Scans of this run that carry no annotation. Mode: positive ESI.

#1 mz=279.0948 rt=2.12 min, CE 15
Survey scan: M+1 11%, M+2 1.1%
| MZ | int |
| :-: | :-: |
| 141.0705 | 6 |
| 142.0730 | 5 |
| 170.0288 | 14 |
| 173.0519 | 10 |
| 200.0319 | 4 |
| 200.9043 | 8 |
| 201.0451 | 100 |
| 202.0508 | 10 |
| 203.0538 | 15 |
| 216.9059 | 5 |
| 217.8647 | 4 |
| 220.9324 | 7 |
| 279.0966 | 64 |

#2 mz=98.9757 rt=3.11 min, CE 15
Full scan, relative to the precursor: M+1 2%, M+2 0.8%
| MZ | int |
| :-: | :-: |
| 54.8769 | 34 |
| 62.5085 | 22 |
| 63.5406 | 29 |
| 64.6601 | 28 |
| 69.4628 | 25 |
| 97.3781 | 100 |

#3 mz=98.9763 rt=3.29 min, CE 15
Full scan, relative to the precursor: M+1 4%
| MZ | int |
| :-: | :-: |
| 72.4643 | 100 |
| 85.4779 | 87 |

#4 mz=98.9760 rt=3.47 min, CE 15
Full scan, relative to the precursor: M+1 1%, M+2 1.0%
| MZ | int |
| :-: | :-: |
| 55.8291 | 70 |
| 68.9755 | 50 |
| 72.9963 | 100 |

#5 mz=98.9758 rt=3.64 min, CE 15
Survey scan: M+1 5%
| MZ | int |
| :-: | :-: |
| 54.5565 | 84 |
| 96.2631 | 100 |

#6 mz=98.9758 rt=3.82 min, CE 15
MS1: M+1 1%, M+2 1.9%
| MZ | int |
| :-: | :-: |
| 67.9295 | 100 |

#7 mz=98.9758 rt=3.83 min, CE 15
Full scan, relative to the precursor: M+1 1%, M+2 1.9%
| MZ | int |
| :-: | :-: |
| 52.2686 | 100 |

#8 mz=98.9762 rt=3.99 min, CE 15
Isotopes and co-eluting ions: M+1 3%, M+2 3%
| MZ | int |
| :-: | :-: |
| 66.4595 | 100 |
| 76.3056 | 74 |
| 76.8210 | 23 |
| 84.1292 | 39 |
| 90.9491 | 33 |

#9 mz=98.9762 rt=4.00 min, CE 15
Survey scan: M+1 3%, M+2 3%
| MZ | int |
| :-: | :-: |
| 72.9675 | 62 |
| 81.5076 | 100 |

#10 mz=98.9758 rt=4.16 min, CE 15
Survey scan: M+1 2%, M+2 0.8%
| MZ | int |
| :-: | :-: |
| 54.3022 | 51 |
| 56.9903 | 33 |
| 57.4317 | 86 |
| 60.2345 | 71 |
| 68.2944 | 60 |
| 82.3825 | 100 |
| 89.9679 | 49 |

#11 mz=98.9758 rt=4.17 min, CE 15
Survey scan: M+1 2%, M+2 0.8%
| MZ | int |
| :-: | :-: |
| 92.1848 | 100 |
| 97.4493 | 100 |

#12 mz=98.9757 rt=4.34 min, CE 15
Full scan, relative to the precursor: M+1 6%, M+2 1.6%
| MZ | int |
| :-: | :-: |
| 64.2953 | 100 |
| 66.3063 | 54 |
| 71.4587 | 64 |

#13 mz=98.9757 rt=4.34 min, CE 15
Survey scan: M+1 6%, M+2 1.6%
| MZ | int |
| :-: | :-: |
| 73.7649 | 100 |
| 78.9658 | 76 |
| 85.7623 | 63 |

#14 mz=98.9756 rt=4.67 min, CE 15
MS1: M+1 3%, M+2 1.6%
| MZ | int |
| :-: | :-: |
| 51.1568 | 100 |
| 63.0439 | 24 |
| 64.2323 | 38 |
| 75.5325 | 46 |
| 83.7360 | 37 |
| 93.8618 | 29 |
| 94.6650 | 44 |

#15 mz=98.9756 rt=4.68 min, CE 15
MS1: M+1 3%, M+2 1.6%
| MZ | int |
| :-: | :-: |
| 51.4271 | 100 |

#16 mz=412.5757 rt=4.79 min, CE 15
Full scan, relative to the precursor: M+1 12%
| MZ | int |
| :-: | :-: |
| 54.9353 | 8 |
| 98.9862 | 7 |
| 99.0538 | 6 |
| 113.0650 | 7 |
| 117.0353 | 7 |
| 119.0346 | 12 |
| 136.0610 | 100 |
| 137.0422 | 7 |
| 137.0576 | 9 |
| 137.0643 | 7 |
| 142.0866 | 6 |
| 160.0617 | 13 |
| 163.9109 | 9 |
| 169.0480 | 6 |
| 178.9543 | 10 |
| 184.0985 | 10 |
| 192.0439 | 11 |
| 196.0387 | 8 |
| 203.0980 | 6 |
| 230.8223 | 9 |
| 238.2337 | 18 |
| 261.1255 | 38 |
| 261.1320 | 28 |
| 264.0624 | 8 |
| 272.2754 | 7 |
| 277.1055 | 9 |
| 303.3702 | 6 |
| 312.0479 | 9 |
| 337.7298 | 6 |
| 358.4337 | 12 |
| 363.4167 | 7 |
| 368.8406 | 6 |
| 375.9221 | 10 |
| 376.1168 | 7 |
| 393.0995 | 14 |
| 410.0328 | 9 |

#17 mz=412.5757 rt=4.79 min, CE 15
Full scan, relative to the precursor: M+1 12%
| MZ | int |
| :-: | :-: |
| 88.0228 | 9 |
| 106.0665 | 3 |
| 112.0758 | 4 |
| 114.0372 | 4 |
| 114.0656 | 7 |
| 117.0374 | 4 |
| 132.0462 | 10 |
| 136.0617 | 100 |
| 141.0701 | 11 |
| 142.0851 | 15 |
| 159.0582 | 3 |
| 172.0804 | 6 |
| 174.0191 | 5 |
| 176.9990 | 14 |
| 215.0819 | 5 |
| 231.1119 | 6 |
| 243.1096 | 6 |
| 243.1179 | 8 |
| 261.1240 | 19 |
| 261.1303 | 14 |
| 261.1362 | 4 |
| 262.1218 | 10 |
| 262.1332 | 3 |
| 269.1189 | 3 |
| 308.8454 | 3 |
| 317.1553 | 25 |
| 331.0570 | 7 |
| 331.0664 | 8 |
| 357.3449 | 4 |
| 400.3568 | 3 |
| 410.0284 | 4 |

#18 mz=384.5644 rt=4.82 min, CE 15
| MZ | int |
| :-: | :-: |
| 85.0625 | 69 |
| 96.9701 | 34 |
| 108.0626 | 22 |
| 136.0628 | 28 |
| 174.8063 | 29 |
| 192.8072 | 52 |
| 208.7884 | 40 |
| 228.2229 | 100 |
| 263.7605 | 57 |
| 278.0840 | 40 |
| 291.1449 | 51 |
| 299.3334 | 35 |
| 303.0734 | 49 |
| 350.1023 | 34 |
| 370.0086 | 60 |

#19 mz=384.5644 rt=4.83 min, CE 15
| MZ | int |
| :-: | :-: |
| 61.0108 | 58 |
| 136.0603 | 62 |
| 142.0871 | 42 |
| 187.1178 | 100 |
| 207.1786 | 54 |
| 228.2905 | 27 |
| 312.0461 | 71 |
| 331.0374 | 37 |
| 351.6634 | 42 |
| 358.7659 | 63 |

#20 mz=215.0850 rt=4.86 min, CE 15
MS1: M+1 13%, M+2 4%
| MZ | int |
| :-: | :-: |
| 72.9197 | 31 |
| 130.8985 | 34 |
| 141.0082 | 26 |
| 148.8910 | 25 |
| 166.1266 | 69 |
| 179.8048 | 100 |
| 198.0969 | 46 |
| 205.9318 | 98 |

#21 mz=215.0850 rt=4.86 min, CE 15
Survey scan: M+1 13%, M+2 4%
| MZ | int |
| :-: | :-: |
| 122.0592 | 80 |
| 139.9777 | 74 |
| 158.9162 | 100 |
| 215.0862 | 50 |

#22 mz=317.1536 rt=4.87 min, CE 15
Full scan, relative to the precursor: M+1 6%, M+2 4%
| MZ | int |
| :-: | :-: |
| 159.0588 | 49 |
| 187.0430 | 35 |
| 211.9279 | 48 |
| 231.9306 | 100 |
| 278.1882 | 49 |

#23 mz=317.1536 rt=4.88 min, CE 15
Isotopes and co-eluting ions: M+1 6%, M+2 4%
| MZ | int |
| :-: | :-: |
| 86.0973 | 17 |
| 96.1132 | 26 |
| 113.0618 | 20 |
| 124.0773 | 17 |
| 132.0474 | 41 |
| 202.1190 | 30 |
| 261.1228 | 17 |
| 299.1435 | 22 |
| 317.1530 | 100 |

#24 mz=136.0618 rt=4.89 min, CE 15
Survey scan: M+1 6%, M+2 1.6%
| MZ | int |
| :-: | :-: |
| 57.2894 | 100 |
| 84.6595 | 33 |
| 98.0967 | 53 |
| 103.5275 | 37 |

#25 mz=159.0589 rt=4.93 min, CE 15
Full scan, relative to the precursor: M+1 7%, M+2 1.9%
| MZ | int |
| :-: | :-: |
| 50.9632 | 37 |
| 54.9525 | 52 |
| 82.9170 | 25 |
| 89.0435 | 100 |
| 90.9811 | 54 |
| 95.9504 | 36 |
| 100.0414 | 36 |
| 121.1109 | 46 |
| 123.1168 | 64 |
| 127.0355 | 33 |
| 132.0077 | 79 |
| 132.0658 | 25 |
| 132.8774 | 30 |
| 136.8223 | 41 |
| 147.9615 | 37 |

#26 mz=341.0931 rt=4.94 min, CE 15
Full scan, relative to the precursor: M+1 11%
| MZ | int |
| :-: | :-: |
| 98.0015 | 63 |
| 192.0437 | 100 |
| 212.8836 | 50 |
| 234.8138 | 92 |
| 266.2528 | 37 |
| 288.8913 | 79 |
| 304.7256 | 39 |

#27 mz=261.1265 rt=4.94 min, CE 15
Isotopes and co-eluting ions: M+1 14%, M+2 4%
| MZ | int |
| :-: | :-: |
| 86.9899 | 82 |
| 88.0203 | 47 |
| 121.0125 | 100 |
| 146.1196 | 66 |

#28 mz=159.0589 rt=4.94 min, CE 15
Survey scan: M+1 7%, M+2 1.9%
| MZ | int |
| :-: | :-: |
| 114.0048 | 100 |
| 148.5214 | 100 |

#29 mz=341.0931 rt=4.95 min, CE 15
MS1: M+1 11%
| MZ | int |
| :-: | :-: |
| 98.9848 | 25 |
| 130.0857 | 100 |
| 192.0439 | 36 |
| 264.0694 | 43 |

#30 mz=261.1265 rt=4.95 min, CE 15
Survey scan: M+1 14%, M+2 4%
| MZ | int |
| :-: | :-: |
| 72.0445 | 30 |
| 92.0503 | 30 |
| 112.0860 | 32 |
| 113.0618 | 59 |
| 124.0607 | 62 |
| 124.0752 | 41 |
| 130.0841 | 33 |
| 243.1168 | 92 |
| 261.1262 | 100 |

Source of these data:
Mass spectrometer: Waters SYNAPT G2-S
